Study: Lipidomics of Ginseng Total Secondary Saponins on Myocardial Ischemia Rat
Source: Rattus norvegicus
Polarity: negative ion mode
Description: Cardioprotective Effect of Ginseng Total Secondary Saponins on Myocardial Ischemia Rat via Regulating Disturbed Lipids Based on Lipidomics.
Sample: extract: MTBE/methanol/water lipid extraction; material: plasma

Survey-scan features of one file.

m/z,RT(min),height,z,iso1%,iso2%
879.596,13.00,6.9e3,-,-,-
940.644,13.00,4.8e3,-,-,-
885.551,13.02,8.1e3,-,-,-
754.577,13.02,5.0e3,-,-,-
764.561,13.02,4.8e3,-,-,-
801.541,13.02,4.4e3,-,-,-
748.572,13.02,4.1e3,-,-,-
821.566,13.02,2.8e3,-,-,-
716.339,13.02,1.3e3,-,-,-
852.657,13.04,1.1e4,-,-,-
831.664,13.04,1.1e4,1,65,-
852.499,13.04,1.1e4,1,52,-
853.660,13.04,1.0e4,-,-,-
737.558,13.04,9.9e3,1,55,-
826.643,13.04,6.3e3,-,-,-
805.646,13.04,5.3e3,-,-,-
823.523,13.04,2.4e3,-,-,-
803.564,13.05,1.3e4,-,-,-
774.483,13.05,1.0e4,1,46,-
527.448,13.05,9.7e3,-,-,-
815.506,13.05,9.2e3,1,52,-
752.500,13.05,3.4e3,-,-,-
844.562,13.05,2.1e3,-,-,-
842.628,13.07,1.1e4,1,49,-
846.562,13.07,9.0e3,1,56,-
801.501,13.07,7.9e3,1,51,-
850.561,13.07,7.2e3,1,59,-
747.568,13.07,6.2e3,-,-,-
886.554,13.07,5.2e3,-,-,-
828.501,13.07,4.9e3,1,52,-
849.670,13.07,4.4e3,-,-,-
832.592,13.07,4.3e3,-,-,-
719.488,13.07,4.3e3,-,-,-
914.608,13.07,3.7e3,-,-,-
791.601,13.07,2.4e3,-,-,-
781.526,13.07,1.9e3,-,-,-
885.631,13.09,1.4e4,1,49,-
816.612,13.09,6.3e3,1,44,-
609.558,13.09,5.6e3,-,-,-
860.598,13.09,2.5e3,-,-,-
904.575,13.09,2.5e3,-,-,-
747.483,13.09,2.2e3,-,-,-
888.679,13.11,1.0e4,-,-,-
936.632,13.11,5.0e3,-,-,-
922.581,13.11,4.6e3,1,61,-
848.580,13.11,4.5e3,1,75,-
828.580,13.11,3.3e3,-,-,-
761.500,13.11,2.4e3,-,-,-
818.630,13.12,1.3e4,1,53,-
901.619,13.12,1.0e4,1,63,-
882.672,13.12,6.5e3,-,-,-
928.640,13.12,5.3e3,-,-,-
898.655,13.12,5.1e3,1,64,-
906.636,13.12,5.0e3,-,-,-
850.482,13.12,1.8e3,-,-,-
979.636,13.14,8.0e3,1,57,-
421.835,13.14,4.5e3,-,-,-
899.583,13.14,4.1e3,-,-,-
852.579,13.14,2.4e3,-,-,-
806.608,13.16,1.4e4,1,58,-
878.592,13.16,9.8e3,-,-,-
829.557,13.16,3.8e3,-,-,-
792.533,13.16,1.6e3,-,-,-
851.613,13.18,1.1e4,-,-,-
611.377,13.18,3.6e3,-,-,-
841.571,13.18,3.5e3,-,-,-
896.670,13.18,2.4e3,-,-,-
717.495,13.18,2.3e3,-,-,-
844.571,13.18,1.9e3,-,-,-
928.625,13.19,9.4e3,-,-,-
939.643,13.19,5.8e3,-,-,-
725.510,13.19,2.8e3,-,-,-
819.549,13.19,1.8e3,-,-,-
875.598,13.23,4.4e3,-,-,-
851.650,13.23,4.2e3,-,-,-
858.717,13.24,1.4e4,1,29,-
858.566,13.24,9.2e3,-,-,-
858.584,13.24,8.9e3,1,51,-
858.540,13.24,8.1e3,-,-,-
797.656,13.24,7.8e3,-,-,-
858.779,13.24,7.6e3,-,-,-
858.797,13.24,6.6e3,-,-,-
857.409,13.24,6.4e3,2,100,-
917.630,13.24,6.4e3,-,-,-
857.894,13.24,6.0e3,-,-,-
858.021,13.24,5.5e3,2,98,-
858.897,13.24,5.5e3,-,-,-
857.351,13.24,5.4e3,2,128,-
857.948,13.24,5.3e3,2,99,-
858.505,13.24,5.2e3,3,93,-
857.367,13.24,5.1e3,2,147,-
858.049,13.24,4.9e3,3,98,-
858.824,13.24,4.8e3,-,-,-
858.077,13.24,4.4e3,3,118,-
858.311,13.24,4.1e3,2,145,-
858.210,13.24,3.9e3,3,144,-
858.064,13.24,3.8e3,3,123,-
859.649,13.24,3.8e3,-,-,-
858.028,13.24,3.5e3,3,109,-
856.396,13.24,3.4e3,-,-,-
858.232,13.24,3.4e3,3,234,-
858.375,13.24,3.3e3,2,113,-
858.108,13.24,3.3e3,3,127,-
857.261,13.24,3.2e3,-,-,-
858.125,13.24,3.2e3,3,152,-
858.950,13.24,2.9e3,-,-,-
858.246,13.24,2.8e3,-,-,-
858.140,13.24,2.8e3,3,156,-
856.911,13.24,2.5e3,3,127,-
754.577,13.26,1.3e4,-,-,-
462.831,13.26,8.3e3,-,-,-
858.006,13.26,7.9e3,2,62,-
857.979,13.26,5.7e3,2,76,-
857.276,13.26,4.6e3,-,-,-
858.035,13.26,4.4e3,2,122,-
857.054,13.26,4.4e3,3,125,-
857.320,13.26,4.0e3,-,-,-
858.870,13.26,4.0e3,3,80,-
857.072,13.26,2.3e3,3,241,-
967.637,13.27,6.3e3,-,-,-
915.616,13.27,5.4e3,-,-,-
857.293,13.27,3.9e3,-,-,-
415.836,13.27,3.5e3,-,-,-
870.658,13.29,1.0e4,-,-,-
857.198,13.29,6.1e3,3,139,-
857.936,13.29,6.1e3,3,78,-
857.485,13.29,5.9e3,2,100,-
950.675,13.29,5.7e3,2,154,-
857.118,13.29,3.2e3,-,-,-
857.097,13.29,2.5e3,3,184,-
859.531,13.29,2.0e3,-,-,-
990.247,13.31,1.2e4,1,74,83
953.176,13.31,7.0e3,-,-,-
857.383,13.31,4.1e3,-,-,-
1009.625,13.31,3.3e3,-,-,-
997.688,13.32,1.1e4,-,-,-
970.669,13.32,1.1e4,1,58,-
467.346,13.32,1.1e4,-,-,-
942.657,13.32,9.9e3,1,69,-
638.574,13.32,9.2e3,-,-,-
1019.224,13.32,7.2e3,-,-,-
964.676,13.32,5.1e3,-,-,-
994.655,13.34,1.3e4,-,-,-
664.589,13.34,1.1e4,1,57,-
871.663,13.34,7.5e3,1,27,-
896.644,13.34,6.5e3,-,-,-
844.644,13.34,3.6e3,-,-,-
922.661,13.36,5.0e3,-,-,-
983.624,13.36,4.8e3,-,-,-
927.684,13.37,7.2e3,-,-,-
924.670,13.37,6.4e3,-,-,-
769.623,13.37,5.0e3,-,-,-
898.579,13.37,4.3e3,-,-,-
719.534,13.37,3.2e3,-,-,-
828.571,13.37,2.4e3,-,-,-
833.678,13.39,1.4e4,1,57,-
922.692,13.39,8.5e3,1,54,-
716.576,13.39,2.0e3,-,-,-
716.556,13.39,1.5e3,-,-,-
762.522,13.41,4.6e3,-,-,-
435.846,13.42,7.5e3,2,48,-
762.513,13.42,4.0e3,-,-,-
904.574,13.42,3.8e3,-,-,-
857.629,13.42,3.2e3,-,-,-
716.505,13.42,3.1e3,-,-,-
874.597,13.42,3.1e3,-,-,-
846.890,13.42,2.9e3,-,-,-
846.804,13.42,2.6e3,-,-,-
846.928,13.42,1.7e3,-,-,-
716.547,13.42,1.4e3,-,-,-
888.683,13.44,1.0e4,1,70,-
997.624,13.44,5.5e3,-,-,-
998.645,13.44,5.3e3,-,-,-
791.491,13.44,5.0e3,-,-,-
456.831,13.44,4.9e3,-,-,-
846.709,13.44,4.7e3,-,-,-
785.655,13.44,4.3e3,-,-,-
845.464,13.44,4.3e3,3,130,-
952.675,13.44,4.2e3,1,94,-
846.795,13.44,3.7e3,-,-,-
846.786,13.44,3.6e3,-,-,-
893.606,13.44,3.5e3,-,-,-
845.261,13.44,2.8e3,-,-,-
846.001,13.44,2.8e3,-,-,-
845.423,13.44,2.7e3,-,-,-
845.405,13.44,2.6e3,-,-,-
833.619,13.44,2.5e3,-,-,-
846.029,13.44,2.5e3,-,-,-
845.975,13.44,2.2e3,-,-,-
845.381,13.44,2.1e3,-,-,-
845.297,13.44,1.6e3,-,-,-
710.631,13.46,1.2e4,1,65,-
856.663,13.46,4.3e3,-,-,-
774.483,13.46,4.2e3,-,-,-
1049.640,13.46,4.1e3,-,-,-
627.409,13.46,3.3e3,-,-,-
742.499,13.46,3.0e3,-,-,-
845.964,13.46,2.3e3,-,-,-
846.054,13.46,2.1e3,2,123,-
861.662,13.47,1.0e4,-,-,-
